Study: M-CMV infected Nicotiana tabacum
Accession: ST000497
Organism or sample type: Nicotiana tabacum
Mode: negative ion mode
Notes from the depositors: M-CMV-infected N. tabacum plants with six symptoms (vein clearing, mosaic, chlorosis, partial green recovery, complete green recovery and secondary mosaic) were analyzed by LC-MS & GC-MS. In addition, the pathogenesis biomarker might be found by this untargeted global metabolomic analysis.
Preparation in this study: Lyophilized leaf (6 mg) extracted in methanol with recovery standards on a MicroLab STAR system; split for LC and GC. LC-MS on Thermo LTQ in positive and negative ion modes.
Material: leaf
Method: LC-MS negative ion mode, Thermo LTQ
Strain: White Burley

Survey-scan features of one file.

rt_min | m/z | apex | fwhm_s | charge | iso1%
4.18 | 776.5 | 7.3e2 | 2 | - | -
4.19 | 952.4 | 4.3e3 | 2 | - | -
4.19 | 410.5 | 2.3e3 | 4 | - | -
4.19 | 297.4 | 1.9e3 | 5 | - | -
4.19 | 455.0 | 1.3e3 | 13 | - | -
4.19 | 280.5 | 1.0e3 | 8 | - | -
4.19 | 532.9 | 8.7e2 | 9 | - | -
4.19 | 739.9 | 7.6e2 | 3 | - | -
4.19 | 473.5 | 7.2e2 | 17 | - | -
4.19 | 456.4 | 6.9e2 | 3 | - | -
4.19 | 818.5 | 6.8e2 | 5 | - | -
4.19 | 323.2 | 3.1e3 | 3 | - | -
4.19 | 803.4 | 2.8e3 | 6 | 1 | 55
4.19 | 543.1 | 1.6e3 | 1 | - | -
4.19 | 272.4 | 1.2e3 | 3 | - | -
4.19 | 402.4 | 9.8e2 | 5 | - | -
4.19 | 606.2 | 8.8e2 | 1 | - | -
4.19 | 763.5 | 8.7e2 | 2 | - | -
4.19 | 539.0 | 7.7e2 | 7 | - | -
4.19 | 802.6 | 7.0e2 | 4 | - | -
4.19 | 475.4 | 6.8e2 | 3 | - | -
4.19 | 595.5 | 6.5e2 | 10 | - | -
4.19 | 827.2 | 6.5e2 | 5 | - | -
4.20 | 236.9 | 1.4e3 | 29 | - | -
4.20 | 405.2 | 1.3e3 | 2 | - | -
4.20 | 275.2 | 8.7e2 | 2 | - | -
4.20 | 432.3 | 8.1e2 | 3 | - | -
4.20 | 660.3 | 7.7e2 | 4 | - | -
4.20 | 846.9 | 7.6e2 | 2 | - | -
4.20 | 495.2 | 7.3e2 | 3 | - | -
4.21 | 90.1 | 2.3e3 | 70 | - | -
4.21 | 677.6 | 1.1e3 | 3 | - | -
4.21 | 822.6 | 9.7e2 | 3 | - | -
4.21 | 645.2 | 9.1e2 | 2 | - | -
4.21 | 536.6 | 8.0e2 | 3 | - | -
4.21 | 516.9 | 7.8e2 | 4 | - | -
4.21 | 641.2 | 7.7e2 | 4 | - | -
4.21 | 639.1 | 7.6e2 | 4 | - | -
4.21 | 586.0 | 7.3e2 | 4 | - | -
4.22 | 555.0 | 8.3e2 | 6 | - | -
4.22 | 850.7 | 7.4e2 | 6 | - | -
4.22 | 675.3 | 6.8e2 | 2 | - | -
4.22 | 651.9 | 6.6e2 | 4 | - | -
4.22 | 507.2 | 6.6e2 | 12 | - | -
4.22 | 178.3 | 2.4e3 | 7 | - | -
4.22 | 427.5 | 2.2e3 | 3 | 1 | 27
4.22 | 386.7 | 9.8e2 | 2 | 1 | 34
4.22 | 577.2 | 6.5e2 | 3 | - | -
4.23 | 467.3 | 1.8e3 | 4 | 1 | 36
4.23 | 522.3 | 9.9e2 | 3 | - | -
4.23 | 376.3 | 9.4e2 | 3 | - | -
4.23 | 312.2 | 7.4e2 | 9 | - | -
4.23 | 615.2 | 6.8e2 | 3 | - | -
4.24 | 222.3 | 1.1e3 | 12 | - | -
4.24 | 490.2 | 9.4e2 | 3 | - | -
4.24 | 414.2 | 7.8e2 | 8 | - | -
4.24 | 820.9 | 6.5e2 | 3 | - | -
4.25 | 333.2 | 1.5e3 | 2 | - | -
4.25 | 649.8 | 7.1e2 | 8 | - | -
4.25 | 524.7 | 6.4e2 | 6 | - | -
4.26 | 223.1 | 2.6e3 | 2 | - | -
4.26 | 356.9 | 2.0e3 | 9 | 1 | 25
4.26 | 403.1 | 1.1e3 | 5 | - | -
4.26 | 440.5 | 9.3e2 | 8 | - | -
4.26 | 418.0 | 8.5e2 | 4 | - | -
4.26 | 623.3 | 8.2e2 | 10 | - | -
4.26 | 263.0 | 8.1e2 | 12 | - | -
4.26 | 559.4 | 6.7e2 | 12 | - | -
4.26 | 195.0 | 2.2e3 | 2 | - | -
4.26 | 356.3 | 1.8e3 | 2 | - | -
4.26 | 341.2 | 1.7e3 | 3 | - | -
4.26 | 350.5 | 1.2e3 | 4 | - | -
4.26 | 531.3 | 1.0e3 | 4 | - | -
4.26 | 450.3 | 9.8e2 | 3 | - | -
4.26 | 390.4 | 9.7e2 | 1 | - | -
4.26 | 833.4 | 9.6e2 | 9 | - | -
4.26 | 419.0 | 9.2e2 | 4 | - | -
4.26 | 403.5 | 8.7e2 | 3 | - | -
4.26 | 709.3 | 8.5e2 | 8 | - | -
4.26 | 342.2 | 8.4e2 | 4 | - | -
4.26 | 532.2 | 7.3e2 | 3 | - | -
4.26 | 437.1 | 6.4e2 | 7 | - | -
4.27 | 821.3 | 2.2e3 | 2 | - | -
4.27 | 236.1 | 1.7e3 | 3 | - | -
4.27 | 96.0 | 1.3e3 | 7 | - | -
4.27 | 823.6 | 9.2e2 | 2 | - | -
4.27 | 511.4 | 7.8e2 | 3 | - | -
4.27 | 688.3 | 6.7e2 | 3 | - | -
4.28 | 334.6 | 1.8e3 | 12 | - | -
4.28 | 579.3 | 7.3e2 | 6 | - | -
4.29 | 305.0 | 6.8e2 | 7 | - | -
4.29 | 457.3 | 6.7e2 | 6 | - | -
4.30 | 399.2 | 3.7e3 | 2 | 1 | 19
4.30 | 618.5 | 3.2e3 | 2 | 1 | 43
4.30 | 321.2 | 2.0e3 | 2 | - | -
4.30 | 541.3 | 1.5e3 | 3 | - | -
4.30 | 286.7 | 8.7e2 | 8 | - | -
4.30 | 666.3 | 7.8e2 | 3 | - | -
4.30 | 635.3 | 7.5e2 | 4 | 1 | 43
4.30 | 517.8 | 7.4e2 | 8 | - | -
4.30 | 628.0 | 6.7e2 | 3 | - | -
4.30 | 459.3 | 8.6e2 | 3 | - | -
4.30 | 520.6 | 7.1e2 | 5 | - | -
4.31 | 451.4 | 3.0e3 | 2 | 1 | 36
4.31 | 577.3 | 9.3e2 | 6 | - | -
4.31 | 770.6 | 8.8e2 | 3 | - | -
4.31 | 301.1 | 7.9e2 | 10 | - | -
4.31 | 428.9 | 7.8e2 | 9 | - | -
4.32 | 349.3 | 1.7e3 | 3 | - | -
4.32 | 343.2 | 1.0e3 | 4 | - | -
4.32 | 450.6 | 8.9e2 | 2 | - | -
4.32 | 594.5 | 7.7e2 | 3 | - | -
4.32 | 378.9 | 6.5e2 | 8 | - | -
4.32 | 438.2 | 6.4e2 | 8 | - | -
4.33 | 715.1 | 1.8e3 | 4 | - | -
4.33 | 228.2 | 1.5e3 | 12 | - | -
4.33 | 519.4 | 7.9e2 | 15 | - | -
4.33 | 324.3 | 7.3e2 | 9 | - | -
4.33 | 462.5 | 7.1e2 | 4 | - | -
4.34 | 247.0 | 9.8e2 | 10 | - | -
4.34 | 568.6 | 8.0e2 | 4 | - | -
4.34 | 254.5 | 2.8e3 | 13 | - | -
4.34 | 471.0 | 2.5e3 | 2 | 1 | 41
4.34 | 382.9 | 2.3e3 | 1 | - | -
4.34 | 272.4 | 1.3e3 | 6 | - | -
4.34 | 449.4 | 1.1e3 | 4 | - | -
4.34 | 569.9 | 8.4e2 | 5 | - | -
4.35 | 257.1 | 2.1e3 | 2 | 1 | 24
4.35 | 584.8 | 7.7e2 | 15 | - | -
4.35 | 470.3 | 7.3e2 | 4 | - | -
4.35 | 252.0 | 6.7e2 | 7 | - | -
4.36 | 687.5 | 1.1e3 | 3 | - | -
4.36 | 445.1 | 9.8e2 | 2 | - | -
4.36 | 465.0 | 9.0e2 | 3 | - | -
4.36 | 436.6 | 7.0e2 | 4 | - | -
4.37 | 374.3 | 7.8e2 | 4 | - | -
4.38 | 835.4 | 1.7e3 | 2 | 1 | 69
4.38 | 82.3 | 1.4e3 | 4 | - | -
4.38 | 371.1 | 1.1e3 | 6 | - | -
4.38 | 319.7 | 8.3e2 | 6 | - | -
4.38 | 278.4 | 7.5e2 | 17 | - | -
4.38 | 805.6 | 7.5e2 | 6 | - | -
4.38 | 292.2 | 6.6e2 | 7 | - | -
4.38 | 509.2 | 6.4e2 | 5 | - | -
4.39 | 685.3 | 8.7e2 | 3 | 1 | 56
4.39 | 761.5 | 8.3e2 | 5 | - | -
4.39 | 371.4 | 7.9e2 | 7 | - | -
4.39 | 478.9 | 7.1e2 | 4 | - | -
4.39 | 819.5 | 7.0e2 | 2 | - | -
4.39 | 527.2 | 6.8e2 | 4 | - | -
4.39 | 540.7 | 1.0e3 | 10 | - | -
4.39 | 373.2 | 9.9e2 | 1 | - | -
4.39 | 708.6 | 8.8e2 | 4 | - | -
4.39 | 607.2 | 8.4e2 | 10 | - | -
4.39 | 426.4 | 7.7e2 | 5 | - | -
4.40 | 365.1 | 5.8e3 | 3 | 1 | 22
4.40 | 681.4 | 4.9e3 | 1 | 1 | 38
4.40 | 434.7 | 3.5e3 | 2 | - | -
4.40 | 392.1 | 2.0e3 | 3 | - | -
4.40 | 657.7 | 1.4e3 | 2 | - | -
4.40 | 449.0 | 9.9e2 | 4 | - | -
4.40 | 731.0 | 9.8e2 | 2 | - | -
4.40 | 390.7 | 9.5e2 | 4 | - | -
4.40 | 739.3 | 9.0e2 | 1 | - | -
4.41 | 367.2 | 2.1e3 | 2 | - | -
4.41 | 703.6 | 1.8e3 | 2 | - | -
4.41 | 457.1 | 1.8e3 | 5 | 1 | 30
4.41 | 409.5 | 1.5e3 | 3 | 1 | 38
4.41 | 435.1 | 1.2e3 | 9 | - | -
4.41 | 697.5 | 9.0e2 | 4 | - | -
4.41 | 705.6 | 8.5e2 | 3 | - | -
4.41 | 450.3 | 8.4e2 | 3 | - | -
4.41 | 931.5 | 7.8e2 | 5 | - | -
4.42 | 671.3 | 2.5e3 | 4 | - | -
4.42 | 669.4 | 2.0e3 | 1 | 1 | 42
4.42 | 518.4 | 8.9e2 | 12 | - | -
4.42 | 345.3 | 8.0e2 | 8 | - | -
4.42 | 621.5 | 7.5e2 | 5 | - | -
4.42 | 578.1 | 6.9e2 | 3 | - | -
4.43 | 825.4 | 3.7e3 | 2 | 1 | 37
4.43 | 401.1 | 2.5e3 | 3 | 1 | 25
4.43 | 671.6 | 2.2e3 | 5 | - | -
4.43 | 863.3 | 1.6e3 | 3 | - | -
4.43 | 425.4 | 1.3e3 | 2 | - | -
4.43 | 847.3 | 1.2e3 | 4 | 1 | 73
4.43 | 673.5 | 7.5e2 | 6 | - | -
4.43 | 885.4 | 6.8e2 | 2 | - | -
4.43 | 250.2 | 1.5e3 | 4 | - | -
4.43 | 645.3 | 8.9e2 | 12 | - | -
4.43 | 606.9 | 7.5e2 | 5 | - | -
4.43 | 533.2 | 7.1e2 | 5 | - | -
4.44 | 715.1 | 2.5e3 | 2 | 1 | 52
4.44 | 590.3 | 7.4e2 | 7 | - | -
4.45 | 569.1 | 4.7e3 | 2 | 1 | 24
4.45 | 96.3 | 3.5e3 | 3 | - | -
4.45 | 531.3 | 2.3e3 | 1 | - | -
4.45 | 465.3 | 1.8e3 | 3 | 1 | 31
4.45 | 364.7 | 1.2e3 | 4 | - | -
4.45 | 232.1 | 8.3e2 | 15 | - | -
4.45 | 501.0 | 7.1e2 | 6 | - | -
